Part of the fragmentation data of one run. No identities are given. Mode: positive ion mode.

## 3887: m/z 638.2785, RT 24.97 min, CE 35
m/z (Th): 474.258,475.277,591.235,592.280,609.184,610.295,617.154,618.381,619.194,620.166
relative abundance: 19,12,23,30,35,31,11,22,93,100

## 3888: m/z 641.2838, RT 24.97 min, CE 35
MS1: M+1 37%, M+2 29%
m/z (Th): 476.198,504.128,593.263,595.404,612.282,613.255,620.175,621.231,622.388,623.207
relative abundance: 22,9,35,18,11,46,13,73,50,100

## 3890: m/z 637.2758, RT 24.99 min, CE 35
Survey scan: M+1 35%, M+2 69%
m/z (Th): 472.127,474.168,589.247,591.286,607.128,609.232,617.262,618.244,619.202,620.199
relative abundance: 23,11,23,18,25,25,100,37,88,23

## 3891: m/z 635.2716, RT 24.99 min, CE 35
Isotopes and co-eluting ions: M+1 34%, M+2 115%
m/z (Th): 398.203,454.255,470.142,472.200,480.228,498.215,589.216,599.232,607.246,617.227
relative abundance: 3,9,5,14,6,6,29,3,27,100

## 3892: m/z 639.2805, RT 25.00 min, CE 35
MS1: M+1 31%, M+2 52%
m/z (Th): 474.080,476.208,591.282,592.467,593.369,610.366,611.219,619.156,620.332,621.247
relative abundance: 17,10,17,8,20,9,37,42,30,100

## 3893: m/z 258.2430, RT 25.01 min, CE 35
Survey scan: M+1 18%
m/z (Th): 109.133,121.100,130.091,135.149,213.078,217.019,226.205,226.910,240.142,241.060
relative abundance: 18,100,17,30,17,13,34,14,82,25

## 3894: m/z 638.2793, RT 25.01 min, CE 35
m/z (Th): 474.152,475.253,591.551,592.373,609.118,610.165,617.315,618.329,619.413,620.338
relative abundance: 17,12,20,27,19,43,9,18,68,100

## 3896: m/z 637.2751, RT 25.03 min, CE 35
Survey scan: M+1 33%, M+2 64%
m/z (Th): 472.237,474.186,589.226,591.254,607.185,609.187,617.200,618.193,619.253,620.194
relative abundance: 19,13,21,17,23,24,100,42,92,21

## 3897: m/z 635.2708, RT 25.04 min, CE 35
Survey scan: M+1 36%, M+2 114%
m/z (Th): 454.235,470.164,472.161,480.253,498.122,589.198,599.231,606.744,607.357,617.162
relative abundance: 7,6,16,7,6,27,3,6,25,100

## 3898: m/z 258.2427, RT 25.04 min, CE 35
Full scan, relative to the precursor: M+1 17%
m/z (Th): 130.123,135.090,139.164,181.185,212.136,217.068,230.198,240.194,241.117,248.949
relative abundance: 8,17,9,11,9,15,9,100,13,10

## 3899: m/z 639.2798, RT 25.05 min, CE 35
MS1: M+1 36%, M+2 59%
m/z (Th): 474.222,476.188,484.332,591.236,593.310,610.337,611.228,619.198,620.496,621.193
relative abundance: 15,9,8,19,17,7,32,42,14,100

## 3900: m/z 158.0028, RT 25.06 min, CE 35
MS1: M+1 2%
m/z (Th): 107.010,117.005
relative abundance: 25,100

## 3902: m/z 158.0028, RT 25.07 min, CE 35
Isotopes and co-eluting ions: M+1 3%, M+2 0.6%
m/z (Th): 97.048,107.139,115.077,117.006,118.084,128.981,139.016
relative abundance: 35,26,7,100,5,4,5

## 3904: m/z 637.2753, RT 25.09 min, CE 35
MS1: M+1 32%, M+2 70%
m/z (Th): 456.102,472.216,474.276,482.199,589.258,591.349,609.201,617.163,618.358,619.329
relative abundance: 5,10,15,5,4,21,29,14,10,100

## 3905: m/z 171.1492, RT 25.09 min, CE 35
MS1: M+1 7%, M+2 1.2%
m/z (Th): 89.110,113.102,153.131
relative abundance: 100,10,4

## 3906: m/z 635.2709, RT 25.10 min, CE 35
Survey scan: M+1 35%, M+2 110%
m/z (Th): 398.240,454.242,470.137,472.139,480.213,498.189,589.186,607.163,617.197
relative abundance: 3,8,4,16,5,5,24,26,100

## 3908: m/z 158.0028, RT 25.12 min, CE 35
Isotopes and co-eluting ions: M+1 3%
m/z (Th): 97.005,107.018,114.970,116.982,118.059,128.968,139.148
relative abundance: 37,28,7,100,5,4,5

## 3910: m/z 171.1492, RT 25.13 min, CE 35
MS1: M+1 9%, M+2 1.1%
m/z (Th): 89.124,129.980,153.140
relative abundance: 100,4,6

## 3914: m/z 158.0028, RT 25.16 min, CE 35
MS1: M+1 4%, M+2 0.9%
m/z (Th): 96.989,107.109,114.990,116.998,118.065,128.950,139.080
relative abundance: 39,24,7,100,4,4,5

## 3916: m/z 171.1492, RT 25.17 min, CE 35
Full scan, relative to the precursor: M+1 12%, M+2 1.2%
m/z (Th): 89.124,113.122,130.106,153.121
relative abundance: 100,6,5,5

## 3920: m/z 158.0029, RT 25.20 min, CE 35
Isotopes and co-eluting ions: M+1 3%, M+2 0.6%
m/z (Th): 95.026,97.035,106.999,115.084,116.980,118.008,128.946,139.140
relative abundance: 5,68,26,10,100,6,6,5

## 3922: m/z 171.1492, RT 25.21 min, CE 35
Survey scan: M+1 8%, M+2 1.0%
m/z (Th): 113.137,125.131,128.999,130.119,135.080,143.181,150.147,153.139,156.086,162.040
relative abundance: 41,5,17,86,12,21,9,100,7,6

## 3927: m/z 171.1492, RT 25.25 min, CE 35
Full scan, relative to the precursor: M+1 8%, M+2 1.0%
m/z (Th): 72.097,89.117,130.132,153.180
relative abundance: 17,100,5,7

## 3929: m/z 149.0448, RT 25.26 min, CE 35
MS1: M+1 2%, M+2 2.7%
m/z (Th): 133.020
relative abundance: 100

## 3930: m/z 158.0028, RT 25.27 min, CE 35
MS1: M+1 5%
m/z (Th): 107.001,117.045
relative abundance: 26,100

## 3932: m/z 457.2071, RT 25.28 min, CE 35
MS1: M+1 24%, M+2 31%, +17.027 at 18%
m/z (Th): 135.129,173.203,191.126,209.051,248.915,421.042,438.110,438.922
relative abundance: 4,6,38,100,6,8,9,42

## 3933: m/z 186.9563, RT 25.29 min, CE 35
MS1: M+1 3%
m/z (Th): 97.032,114.958,125.033,129.012,142.946,146.000,163.849,169.001
relative abundance: 15,28,23,8,25,100,8,12

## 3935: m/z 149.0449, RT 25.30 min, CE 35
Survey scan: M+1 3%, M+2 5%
m/z (Th): 133.065
relative abundance: 100

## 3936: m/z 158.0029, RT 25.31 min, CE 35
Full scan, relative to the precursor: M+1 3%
m/z (Th): 107.033,117.024
relative abundance: 25,100

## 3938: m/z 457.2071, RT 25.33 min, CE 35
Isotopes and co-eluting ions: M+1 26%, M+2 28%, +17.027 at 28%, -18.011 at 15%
m/z (Th): 135.027,191.105,209.053,248.991,403.148,410.977,420.952,437.464,438.361,438.998
relative abundance: 5,53,100,19,5,3,19,6,39,68

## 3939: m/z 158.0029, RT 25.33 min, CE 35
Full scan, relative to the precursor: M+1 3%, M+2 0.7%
m/z (Th): 107.003,117.017
relative abundance: 27,100

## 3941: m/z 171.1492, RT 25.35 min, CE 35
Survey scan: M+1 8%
m/z (Th): 89.083,153.151
relative abundance: 100,5

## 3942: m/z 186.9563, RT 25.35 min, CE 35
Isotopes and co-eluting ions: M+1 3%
m/z (Th): 88.093,97.053,115.024,125.012,129.035,143.003,146.005,163.930,169.082
relative abundance: 6,17,30,25,13,23,100,10,12

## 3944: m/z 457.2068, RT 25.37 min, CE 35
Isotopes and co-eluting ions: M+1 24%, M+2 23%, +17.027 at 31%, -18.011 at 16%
m/z (Th): 173.086,191.092,209.006,248.991,403.109,420.263,420.999,438.747,440.843
relative abundance: 6,41,46,20,6,6,12,100,5

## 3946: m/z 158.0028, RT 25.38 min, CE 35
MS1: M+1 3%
m/z (Th): 107.110,116.990
relative abundance: 26,100

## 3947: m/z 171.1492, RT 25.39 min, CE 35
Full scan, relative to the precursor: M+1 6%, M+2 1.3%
m/z (Th): 83.085,100.125,107.131,113.100,123.095,130.076,135.092,141.073,143.059,156.198
relative abundance: 6,6,6,10,6,100,21,9,33,15

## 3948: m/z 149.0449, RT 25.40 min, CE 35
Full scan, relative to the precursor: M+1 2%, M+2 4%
m/z (Th): 133.066
relative abundance: 100

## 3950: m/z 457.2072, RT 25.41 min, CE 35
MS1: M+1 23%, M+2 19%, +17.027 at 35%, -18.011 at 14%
m/z (Th): 191.169,209.078,248.891,403.021,420.830,436.982,437.845,438.912,440.024,440.987
relative abundance: 37,40,20,7,12,5,16,100,8,6

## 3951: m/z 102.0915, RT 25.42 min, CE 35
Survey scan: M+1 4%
m/z (Th): 60.173,81.613,90.409
relative abundance: 27,100,33

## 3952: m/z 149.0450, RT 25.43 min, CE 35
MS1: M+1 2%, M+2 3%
m/z (Th): 133.023
relative abundance: 100

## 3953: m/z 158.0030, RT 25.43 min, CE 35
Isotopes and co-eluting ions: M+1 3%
m/z (Th): 107.016,117.025
relative abundance: 27,100

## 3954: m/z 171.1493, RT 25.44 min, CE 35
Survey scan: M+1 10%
m/z (Th): 89.120,153.059
relative abundance: 100,7

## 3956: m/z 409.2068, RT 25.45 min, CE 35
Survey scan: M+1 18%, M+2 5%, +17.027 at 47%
m/z (Th): 334.946,352.327,352.928,367.804,391.052
relative abundance: 16,16,100,4,7

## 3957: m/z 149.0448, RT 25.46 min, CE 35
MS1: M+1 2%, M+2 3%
m/z (Th): 133.039
relative abundance: 100

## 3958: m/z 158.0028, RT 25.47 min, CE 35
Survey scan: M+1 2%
m/z (Th): 116.998
relative abundance: 100

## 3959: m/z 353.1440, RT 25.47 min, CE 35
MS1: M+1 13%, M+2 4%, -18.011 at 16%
m/z (Th): 231.025,317.096,334.901,336.914
relative abundance: 5,13,100,3

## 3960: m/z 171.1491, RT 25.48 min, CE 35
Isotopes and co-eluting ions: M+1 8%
m/z (Th): 83.115,127.133,129.158,130.134,135.176,139.160,143.092,153.040,156.073,161.897
relative abundance: 13,10,20,55,24,11,30,100,18,15

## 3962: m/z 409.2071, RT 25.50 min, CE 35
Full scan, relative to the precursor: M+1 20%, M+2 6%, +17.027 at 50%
m/z (Th): 335.006,352.810,390.880
relative abundance: 18,100,4

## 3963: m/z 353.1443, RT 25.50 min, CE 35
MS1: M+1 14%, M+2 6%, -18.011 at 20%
m/z (Th): 231.067,317.128,334.367,334.995
relative abundance: 6,15,19,100

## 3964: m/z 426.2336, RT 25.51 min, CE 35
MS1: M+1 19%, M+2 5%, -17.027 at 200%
m/z (Th): 352.932,407.384,408.077,408.820
relative abundance: 16,5,18,100

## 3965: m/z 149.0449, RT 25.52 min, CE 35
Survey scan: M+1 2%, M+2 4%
m/z (Th): 133.020
relative abundance: 100

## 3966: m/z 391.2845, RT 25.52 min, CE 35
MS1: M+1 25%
m/z (Th): 147.182,149.124,167.052,278.314,279.014,347.042,373.156
relative abundance: 12,100,18,3,30,3,6

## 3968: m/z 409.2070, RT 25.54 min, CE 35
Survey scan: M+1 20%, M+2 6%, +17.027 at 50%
m/z (Th): 334.896,352.884
relative abundance: 16,100

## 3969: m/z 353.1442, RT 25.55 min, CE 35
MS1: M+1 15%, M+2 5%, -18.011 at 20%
m/z (Th): 230.982,316.954,334.897
relative abundance: 4,12,100

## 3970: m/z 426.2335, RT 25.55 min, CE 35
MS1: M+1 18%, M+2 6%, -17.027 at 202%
m/z (Th): 353.003,408.206,408.841
relative abundance: 19,44,100

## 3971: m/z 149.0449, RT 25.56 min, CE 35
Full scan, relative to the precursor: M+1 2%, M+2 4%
m/z (Th): 133.077
relative abundance: 100

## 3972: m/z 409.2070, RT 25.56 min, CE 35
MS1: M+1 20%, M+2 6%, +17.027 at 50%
m/z (Th): 334.914,336.023,351.203,352.710,353.952,364.390,374.291,381.987,386.401,392.098
relative abundance: 12,12,15,32,100,12,16,11,15,35

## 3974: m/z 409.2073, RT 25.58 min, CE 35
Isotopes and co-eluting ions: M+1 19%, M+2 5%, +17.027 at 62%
m/z (Th): 334.916,352.285,352.922,390.925
relative abundance: 19,17,100,5

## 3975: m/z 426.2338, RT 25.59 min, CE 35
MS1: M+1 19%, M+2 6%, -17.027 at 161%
m/z (Th): 352.977,407.810,408.727
relative abundance: 14,11,100

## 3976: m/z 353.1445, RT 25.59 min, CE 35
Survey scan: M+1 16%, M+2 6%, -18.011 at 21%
m/z (Th): 317.159,334.888
relative abundance: 10,100

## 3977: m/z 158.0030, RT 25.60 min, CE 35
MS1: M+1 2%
m/z (Th): 107.029,117.000
relative abundance: 25,100

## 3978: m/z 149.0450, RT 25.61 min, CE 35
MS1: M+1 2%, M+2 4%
m/z (Th): 121.090,133.059
relative abundance: 4,100

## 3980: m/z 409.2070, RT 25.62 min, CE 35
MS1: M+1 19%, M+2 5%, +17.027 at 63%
m/z (Th): 334.973,352.939,367.878,390.382,391.212
relative abundance: 17,100,4,4,7

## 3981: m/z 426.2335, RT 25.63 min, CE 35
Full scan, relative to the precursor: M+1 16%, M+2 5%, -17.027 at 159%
m/z (Th): 352.890,398.237,407.962,408.833
relative abundance: 11,4,35,100

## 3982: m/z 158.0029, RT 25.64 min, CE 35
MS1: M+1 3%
m/z (Th): 107.048,117.034
relative abundance: 29,100

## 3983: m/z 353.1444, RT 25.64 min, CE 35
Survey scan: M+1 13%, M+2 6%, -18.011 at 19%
m/z (Th): 231.071,273.181,293.012,294.935,311.898,316.990,335.174,336.186,337.176,344.002
relative abundance: 4,3,3,4,3,18,100,8,5,4

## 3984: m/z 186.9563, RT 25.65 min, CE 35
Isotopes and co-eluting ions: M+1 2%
m/z (Th): 88.094,97.043,114.962,125.024,129.037,142.986,145.956,164.025,169.020
relative abundance: 4,15,27,23,10,23,100,6,13

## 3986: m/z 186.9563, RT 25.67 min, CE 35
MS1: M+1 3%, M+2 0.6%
m/z (Th): 97.013,114.952,124.987,129.078,142.150,142.970,145.916,147.005,163.995,169.125
relative abundance: 16,28,21,7,5,19,100,5,8,17

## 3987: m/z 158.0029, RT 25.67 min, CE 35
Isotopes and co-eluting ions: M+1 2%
m/z (Th): 107.008,117.016
relative abundance: 28,100

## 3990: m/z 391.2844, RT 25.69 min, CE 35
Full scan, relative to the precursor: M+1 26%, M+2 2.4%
m/z (Th): 149.048,167.053,279.091,350.008,373.140
relative abundance: 100,26,33,4,8

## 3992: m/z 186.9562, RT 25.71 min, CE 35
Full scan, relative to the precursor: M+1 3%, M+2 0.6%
m/z (Th): 97.036,114.970,125.032,129.006,142.144,143.073,145.950,146.944,163.953,169.137
relative abundance: 17,29,25,8,6,19,100,4,9,14

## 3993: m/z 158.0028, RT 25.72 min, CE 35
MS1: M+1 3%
m/z (Th): 107.026,117.003
relative abundance: 25,100

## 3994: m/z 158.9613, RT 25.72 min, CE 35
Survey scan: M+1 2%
m/z (Th): 96.999,101.052,107.093,114.966,117.138,117.968,128.938
relative abundance: 100,3,3,21,8,12,10

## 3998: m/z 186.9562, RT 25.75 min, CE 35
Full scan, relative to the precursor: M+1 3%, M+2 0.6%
m/z (Th): 96.990,115.017,124.973,128.952,143.059,145.931,147.057,163.967,168.984
relative abundance: 18,27,24,9,19,100,4,8,21

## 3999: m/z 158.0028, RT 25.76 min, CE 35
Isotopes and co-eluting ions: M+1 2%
m/z (Th): 107.041,117.030
relative abundance: 26,100

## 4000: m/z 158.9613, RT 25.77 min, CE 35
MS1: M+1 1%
m/z (Th): 97.041,115.007,117.038,118.101,128.977
relative abundance: 100,19,8,10,8

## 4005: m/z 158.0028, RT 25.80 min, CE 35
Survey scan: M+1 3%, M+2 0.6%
m/z (Th): 107.083,117.043
relative abundance: 27,100

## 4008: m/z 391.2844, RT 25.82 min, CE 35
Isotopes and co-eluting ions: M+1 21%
m/z (Th): 149.046,166.983,259.735,278.835,373.091
relative abundance: 100,23,9,42,8

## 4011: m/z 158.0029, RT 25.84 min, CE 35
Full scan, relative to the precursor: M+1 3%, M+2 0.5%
m/z (Th): 107.029,116.979
relative abundance: 26,100

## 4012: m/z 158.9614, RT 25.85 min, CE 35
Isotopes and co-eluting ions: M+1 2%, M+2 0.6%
m/z (Th): 97.011,100.979,115.051,117.049,118.022,129.037
relative abundance: 100,4,17,6,11,10

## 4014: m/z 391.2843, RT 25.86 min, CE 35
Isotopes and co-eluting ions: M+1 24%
m/z (Th): 149.134,167.034,259.784,279.010,373.322
relative abundance: 100,23,6,23,3

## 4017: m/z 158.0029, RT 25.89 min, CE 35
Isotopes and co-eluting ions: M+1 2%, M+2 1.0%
m/z (Th): 107.026,117.048
relative abundance: 25,100

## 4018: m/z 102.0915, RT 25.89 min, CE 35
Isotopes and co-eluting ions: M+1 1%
m/z (Th): 56.049,67.020,99.135
relative abundance: 22,6,100

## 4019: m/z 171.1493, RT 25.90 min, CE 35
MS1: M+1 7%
m/z (Th): 89.125,130.125,153.101
relative abundance: 100,5,10

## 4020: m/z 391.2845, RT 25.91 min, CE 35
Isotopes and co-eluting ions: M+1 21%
m/z (Th): 149.017,167.098,259.889,260.712,279.087,373.183
relative abundance: 100,31,5,7,30,6

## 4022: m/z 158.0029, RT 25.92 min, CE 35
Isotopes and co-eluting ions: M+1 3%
m/z (Th): 97.003,107.031,115.029,116.987,118.071,128.943,139.088
relative abundance: 46,24,8,100,6,4,6

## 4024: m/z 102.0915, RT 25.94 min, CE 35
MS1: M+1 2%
m/z (Th): 84.096,98.127,99.125
relative abundance: 61,5,100

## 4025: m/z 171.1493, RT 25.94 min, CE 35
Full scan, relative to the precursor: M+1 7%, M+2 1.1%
m/z (Th): 89.121,130.014,153.147
relative abundance: 100,3,9

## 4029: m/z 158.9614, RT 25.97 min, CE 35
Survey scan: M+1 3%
m/z (Th): 97.029,101.116,114.961,116.998,118.044,129.046
relative abundance: 100,3,19,5,9,8

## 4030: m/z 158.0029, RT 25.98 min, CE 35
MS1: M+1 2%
m/z (Th): 107.025,117.024
relative abundance: 24,100

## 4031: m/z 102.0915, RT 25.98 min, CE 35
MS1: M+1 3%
m/z (Th): 58.075,78.086,83.953,89.098
relative abundance: 5,9,100,22

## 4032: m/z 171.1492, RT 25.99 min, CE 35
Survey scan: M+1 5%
m/z (Th): 89.115,129.937,153.111
relative abundance: 100,6,7

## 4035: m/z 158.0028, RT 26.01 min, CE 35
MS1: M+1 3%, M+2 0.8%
m/z (Th): 107.036,117.006
relative abundance: 26,100

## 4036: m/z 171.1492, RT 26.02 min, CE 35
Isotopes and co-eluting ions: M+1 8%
m/z (Th): 71.083,77.068,107.146,111.023,125.140,130.124,135.053,143.166,150.125,153.158
relative abundance: 7,5,9,19,15,72,21,16,5,100

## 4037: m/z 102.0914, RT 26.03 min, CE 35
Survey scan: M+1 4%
m/z (Th): 60.138,74.119,81.670,89.869,90.491
relative abundance: 24,4,100,6,30

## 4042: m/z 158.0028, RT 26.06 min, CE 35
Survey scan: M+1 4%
m/z (Th): 106.990,117.029
relative abundance: 24,100

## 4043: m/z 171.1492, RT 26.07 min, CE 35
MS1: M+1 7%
m/z (Th): 109.108,113.078,125.070,129.067,130.063,140.933,143.165,149.910,150.983,153.113
relative abundance: 13,9,20,6,97,4,30,25,11,100

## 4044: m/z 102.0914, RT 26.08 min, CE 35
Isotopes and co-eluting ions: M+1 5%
m/z (Th): 57.023,83.956,98.863
relative abundance: 13,100,81

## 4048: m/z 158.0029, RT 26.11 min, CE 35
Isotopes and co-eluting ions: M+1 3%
m/z (Th): 107.040,117.013
relative abundance: 26,100

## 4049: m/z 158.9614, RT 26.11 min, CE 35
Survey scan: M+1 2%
m/z (Th): 97.017,101.020,114.992,117.024,118.075,128.985
relative abundance: 100,3,18,5,9,7

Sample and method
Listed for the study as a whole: Physcomitrium patens, blank sample
MS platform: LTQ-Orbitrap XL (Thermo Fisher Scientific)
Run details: organism: Physcomitrium patens; strain: Gransden; treatment: 18O treatment; tissue: gametophore
Title: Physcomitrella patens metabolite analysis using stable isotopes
